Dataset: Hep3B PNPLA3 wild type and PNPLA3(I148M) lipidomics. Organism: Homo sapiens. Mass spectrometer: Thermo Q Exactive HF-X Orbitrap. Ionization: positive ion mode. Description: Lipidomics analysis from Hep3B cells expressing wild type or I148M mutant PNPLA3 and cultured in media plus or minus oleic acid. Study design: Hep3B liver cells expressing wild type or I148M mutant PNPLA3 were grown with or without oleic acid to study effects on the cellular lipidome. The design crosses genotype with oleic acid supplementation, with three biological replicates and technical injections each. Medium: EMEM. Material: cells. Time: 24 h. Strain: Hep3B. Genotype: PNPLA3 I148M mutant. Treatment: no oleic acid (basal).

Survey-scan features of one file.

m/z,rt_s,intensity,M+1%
687.543,508,9.1e5,37
522.392,509,7.9e5,30
788.545,509,5.0e5,60
850.251,510,9.4e5,85
775.508,510,7.3e5,-
774.504,513,1.5e6,-
429.373,513,2.0e6,-
430.380,513,1.7e6,35
679.575,513,1.6e6,47
469.365,513,1.1e6,40
717.554,514,2.6e6,45
448.391,514,1.0e6,40
710.475,515,3.6e6,43
888.575,519,6.8e5,65
828.554,521,2.6e6,57
352.246,521,5.8e5,-
674.620,522,8.9e5,-
795.516,523,3.3e6,48
817.498,523,1.7e6,58
313.273,524,5.5e6,22
639.582,524,1.4e6,-
498.451,524,1.0e6,37
520.433,524,7.7e5,40
777.507,524,5.1e5,-
1169.715,524,7.8e5,66
566.454,525,3.6e6,32
758.473,525,1.4e6,38
595.472,525,1.1e6,44
1022.663,525,8.6e5,58
657.593,526,6.0e6,47
800.520,526,4.0e6,57
690.506,526,2.9e6,42
597.488,526,1.9e6,43
874.543,527,2.7e6,46
640.585,527,7.2e5,27
857.517,527,7.1e5,49
637.624,528,1.3e6,42
285.242,528,8.0e5,20
823.574,528,6.3e5,-
804.522,529,7.7e5,-
